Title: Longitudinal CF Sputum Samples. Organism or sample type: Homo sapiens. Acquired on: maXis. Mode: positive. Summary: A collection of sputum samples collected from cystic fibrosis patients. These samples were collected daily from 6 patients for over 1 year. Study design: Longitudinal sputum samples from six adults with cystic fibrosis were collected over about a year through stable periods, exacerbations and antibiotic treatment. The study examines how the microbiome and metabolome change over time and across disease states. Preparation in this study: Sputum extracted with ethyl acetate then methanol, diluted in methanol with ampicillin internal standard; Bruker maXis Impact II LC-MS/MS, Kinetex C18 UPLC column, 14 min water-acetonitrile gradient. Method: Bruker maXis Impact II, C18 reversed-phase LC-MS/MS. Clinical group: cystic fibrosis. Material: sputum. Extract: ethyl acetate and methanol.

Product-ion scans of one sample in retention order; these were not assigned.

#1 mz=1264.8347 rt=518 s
734.5670=100;735.5767=46;184.0727=24;782.5671=19;760.5817=9;736.5801=8;720.5867=6;761.5933=6;757.5466=6;768.5853=5

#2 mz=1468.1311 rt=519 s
1468.1309=100;734.5709=53;735.5701=25;720.5755=23;718.5752=20;744.5897=18;770.6108=17;808.5909=15;771.5933=14;761.5960=12

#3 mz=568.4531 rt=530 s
368.3518=100;311.2942=38;369.3526=23;568.4576=19;312.2947=9;102.0927=6;104.1054=5;417.3073=3;124.1248=3;129.0975=3

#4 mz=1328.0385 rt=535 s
760.5870=100;761.5861=34;184.0707=23;758.5710=22;782.5576=12;780.5412=10;759.5859=10;783.5533=8;762.5880=8;822.6561=8

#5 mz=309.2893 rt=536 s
309.2883=100;98.0487=12;97.0396=10;111.0574=9;107.0871=6;109.1064=6;236.2350=5;175.1028=4;144.0521=4;150.1303=4

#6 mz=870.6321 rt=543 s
184.0725=100;811.5554=44;870.6422=29;146.9795=15;813.5686=13;812.5647=12;687.5681=8;808.5718=7;688.5694=7;140.0701=7

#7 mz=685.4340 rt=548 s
685.4336=100;184.0693=11;251.1241=8;608.3981=8;683.4510=8;666.6851=7;665.4631=7;495.2704=7;125.0036=7;159.0794=6

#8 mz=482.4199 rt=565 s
482.4195=100;85.0275=27;423.3429=16;251.2332=9;181.0908=9;325.3110=8;97.1093=8;191.9061=7;217.1590=7;310.3182=7

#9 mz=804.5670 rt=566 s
184.0728=100;146.9818=26;747.4930=14;749.5047=14;625.5170=10;623.5022=9;185.0757=8;601.5239=7;621.4859=7;624.5001=6

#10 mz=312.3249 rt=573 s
312.3243=100;310.3071=11;130.1163=11;189.1151=5;138.0717=5;223.2033=4;144.1406=4;172.1733=4;113.0613=4;140.1440=4

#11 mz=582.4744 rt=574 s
368.3524=100;311.2924=15;582.4755=15;312.2976=15;102.0905=14;369.3552=9;123.0395=4;88.0454=4;85.0646=4;133.1140=4

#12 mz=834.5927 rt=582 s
492.4764=100;264.2667=58;493.4802=37;184.0733=37;236.2372=25;816.5824=21;474.4664=20;265.2733=12;817.5869=11;475.4682=9

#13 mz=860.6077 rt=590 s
518.4905=100;262.2524=99;184.0727=66;519.4950=32;500.4801=21;263.2550=18;842.6036=17;280.2615=10;502.4984=7;843.5978=7

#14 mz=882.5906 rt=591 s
184.0727=100;882.5950=87;697.5323=8;185.0766=8;878.6940=6;880.6158=6;537.5037=5;129.0531=4;307.9727=4;625.5125=4

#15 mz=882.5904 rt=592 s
882.5876=100;184.0732=94;880.5755=9;697.5089=9;185.0763=8;880.6945=8;879.7010=6;536.4953=6;146.9762=6;625.5096=5

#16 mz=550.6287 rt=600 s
550.6262=100;376.3980=20;377.4005=6;394.4109=4;159.0670=4;153.0469=4;548.4033=4;195.0560=3;227.1265=3;177.1638=3

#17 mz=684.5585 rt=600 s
184.0721=100;123.0417=11;271.2461=11;555.3681=10;171.0598=9;177.1098=9;147.1119=9;193.0788=8;121.0789=8;207.0832=8

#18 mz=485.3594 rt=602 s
485.3568=100;375.2086=14;380.3484=13;322.3447=13;319.1469=13;483.4240=11;326.2848=11;111.0792=10;149.1314=8;405.3037=8

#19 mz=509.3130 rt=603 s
509.3141=100;252.2727=9;129.0891=5;265.0936=4;264.2732=4;165.1264=4;195.0743=4;125.0944=4;149.1270=4;267.1191=4

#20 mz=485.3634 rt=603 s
375.2076=100;319.1452=98;485.3604=97;326.2838=61;376.2101=33;263.0841=33;431.2729=26;320.1490=15;382.3927=13;336.3629=11

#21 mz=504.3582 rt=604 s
375.2072=100;319.1467=32;376.2086=20;431.2709=20;432.2664=13;487.3301=10;263.0793=9;107.0867=7;361.2716=7;320.1429=6

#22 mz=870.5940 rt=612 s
870.5908=100;184.0727=94;185.0729=9;812.5517=8;124.9991=6;811.5497=6;203.1858=6;868.6653=5;123.0755=5;97.1041=5

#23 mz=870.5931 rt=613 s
184.0730=100;870.5887=86;811.5550=8;813.5682=5;809.5480=4;851.7040=4;264.2738=4;337.2848=4;111.0814=4;146.9906=3

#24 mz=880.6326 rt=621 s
556.5316=100;184.0710=85;538.5177=54;557.5297=47;539.5255=26;558.5270=17;878.6950=13;520.5137=11;282.2781=11;541.5274=9

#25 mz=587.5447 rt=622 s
587.5464=100;354.3111=8;223.0911=6;329.1563=6;344.1348=5;457.3873=5;120.0781=5;123.0464=5;450.3520=5;237.1090=5

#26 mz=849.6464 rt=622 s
184.0723=100;506.4916=13;185.0751=8;507.4977=7;250.2527=7;807.9974=5;146.9811=5;846.6342=4;782.5594=4;488.4837=3

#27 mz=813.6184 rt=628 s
184.0725=100;757.5134=12;185.0756=8;810.5980=6;813.6155=4;633.5188=4;146.9830=4;811.6033=3;758.5162=3;751.5214=2

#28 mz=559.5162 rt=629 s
559.5145=100;557.4247=6;81.0719=5;293.1734=5;194.0924=5;135.1232=5;459.4097=5;139.0736=5;148.0814=4;181.0844=4

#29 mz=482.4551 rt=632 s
264.2679=100;236.2366=39;265.2700=30;252.2677=15;282.2722=14;283.2846=9;237.2401=8;253.2695=8;97.0635=7;132.9880=7

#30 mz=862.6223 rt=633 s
184.0726=100;520.5066=79;264.2653=41;521.5068=16;502.4914=16;265.2690=12;282.2730=12;844.6193=11;503.5054=10;859.7487=9

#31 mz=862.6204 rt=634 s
520.5118=100;264.2673=84;184.0724=45;521.5140=39;502.4982=39;265.2686=24;282.2800=24;845.6229=18;844.6267=14;522.5364=13

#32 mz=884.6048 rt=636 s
884.6064=100;184.0731=29;305.9826=10;882.4864=6;264.2810=5;556.5262=5;301.3410=4;829.5899=4;545.3890=4;757.5031=4

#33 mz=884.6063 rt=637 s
884.6068=100;184.0732=7;816.5834=6;305.9829=4;556.5455=3;817.5950=2;882.4966=2;187.1290=2;882.7480=2;881.7001=2

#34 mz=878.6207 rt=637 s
184.0736=100;536.5050=43;518.4897=25;537.5029=22;538.5092=18;264.2655=17;556.5367=17;698.5525=12;519.5035=11;860.6170=11

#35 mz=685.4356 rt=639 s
685.4351=100;250.2527=74;184.0729=30;264.2711=16;506.4790=12;282.2806=10;194.1169=10;107.0820=9;507.4862=9;668.5342=8

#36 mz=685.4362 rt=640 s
685.4370=100;250.2506=63;264.2684=29;184.0717=15;123.0417=14;668.5615=14;268.2663=13;497.2719=12;223.0898=12;325.1644=11

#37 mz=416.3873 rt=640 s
416.3917=100;150.0930=18;107.0834=9;285.0195=9;122.0985=8;253.1411=7;151.1018=7;165.0885=7;109.0662=7;125.0484=7

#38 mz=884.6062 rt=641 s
884.6051=100;184.0728=6;538.5146=1;185.0735=1;119.0852=1;197.0821=1;157.0889=1;264.2666=1;123.1151=1;96.0819=1

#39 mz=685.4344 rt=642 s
685.4349=100;250.2486=21;553.3480=14;184.0704=12;238.2494=10;383.1338=8;268.2634=7;195.0956=6;266.1575=6;181.0839=6

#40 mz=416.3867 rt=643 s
416.3836=100;150.0917=16;193.0753=10;123.0818=9;149.1356=8;286.1497=7;130.1132=7;167.0681=6;251.0990=6;361.2339=6

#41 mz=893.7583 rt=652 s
429.3706=100;430.3757=37;184.0717=15;165.0884=7;431.3793=7;163.1109=5;429.4413=3;520.5305=2;457.2484=2;247.1635=2

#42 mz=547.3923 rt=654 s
547.3950=100;109.0997=95;394.3956=79;132.0973=77;355.3184=70;137.0948=65;295.3240=61;166.0825=60;116.0492=54;297.3309=52

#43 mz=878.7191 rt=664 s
184.0714=100;431.3490=64;453.3333=34;432.3560=19;876.6740=14;185.0739=11;264.2634=7;454.3527=6;413.3370=5;187.0427=5

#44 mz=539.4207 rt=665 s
380.3341=100;282.2797=35;539.4174=19;381.3387=18;322.3442=13;99.0264=11;283.2823=10;323.3440=9;320.3323=7;193.0161=7

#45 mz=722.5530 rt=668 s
722.5543=100;184.0731=98;185.0764=9;361.2699=6;720.5856=4;363.2830=3;337.2721=2;97.0652=2

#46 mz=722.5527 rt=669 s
722.5531=100;184.0733=51;361.2736=3;185.0759=2;364.2563=2;720.5826=2;542.4913=2;186.0734=1

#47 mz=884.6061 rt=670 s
884.6070=100;184.0704=7;546.5421=1;337.1555=1;881.7622=1;737.5793=1;185.0745=1;772.6135=1;522.3840=1;104.1067=1

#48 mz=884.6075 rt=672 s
884.6082=100;184.0717=4;277.1573=1;137.0564=1;504.3438=1;605.5538=1;420.9696=1;549.4238=1;722.5534=1;193.1384=1

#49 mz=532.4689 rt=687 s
532.4722=100;269.1387=9;529.4494=8;131.0498=8;123.0422=8;299.1113=7;431.3484=7;263.1617=7;302.1081=7;173.0838=7

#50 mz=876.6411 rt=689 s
534.5182=100;264.2673=80;184.0700=54;858.6259=33;535.5249=31;516.5133=21;874.6583=18;282.2797=18;859.6293=17;808.5894=11

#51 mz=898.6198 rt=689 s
898.6166=100;184.0694=22;281.1361=10;235.1392=9;264.2669=9;231.0988=8;896.6557=8;786.5939=8;181.1220=7;857.5261=7

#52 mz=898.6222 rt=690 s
898.6249=100;281.1378=7;184.0738=6;896.6729=6;501.2866=5;311.1497=4;412.2049=4;336.2338=4;399.1964=4;398.1894=4

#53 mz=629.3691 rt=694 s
629.3699=100;313.1605=13;627.3334=10;181.0847=9;255.1208=9;309.1316=7;341.1579=7;258.2012=6;297.1687=6;265.1066=6

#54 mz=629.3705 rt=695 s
629.3728=100;355.0746=8;627.5234=4;181.0803=4;277.1339=4;193.0875=3;235.1239=3;497.2629=3;251.1284=3;553.3094=3

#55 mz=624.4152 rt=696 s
495.2635=100;551.3271=65;439.2028=34;607.3932=23;496.2714=22;552.3348=22;608.3800=14;251.0941=14;497.2750=13;383.1422=12

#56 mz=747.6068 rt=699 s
184.0736=100;709.3809=58;710.3810=17;185.0768=14;361.2748=9;711.3848=6;703.4678=6;605.5557=5;120.9642=5;606.5477=4

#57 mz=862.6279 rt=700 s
540.5337=100;522.5230=90;520.5091=89;264.2684=76;521.5123=42;502.5002=38;523.5244=37;265.2702=31;541.5345=29;282.2787=24

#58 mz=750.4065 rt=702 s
709.3755=100;711.3768=54;710.3796=43;712.3757=15;184.0728=11;361.2707=9;389.3024=2;362.2747=2

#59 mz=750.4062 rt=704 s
709.3781=100;711.3803=54;710.3834=43;712.3801=19;361.2743=8;184.0727=8;389.3065=3;713.3792=3;390.2751=3;362.2775=3

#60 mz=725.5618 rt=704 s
725.5696=100;361.2733=59;337.2718=48;666.4813=39;542.4822=32;363.2906=29;339.2867=22;279.2656=22;362.2750=19;164.0095=18
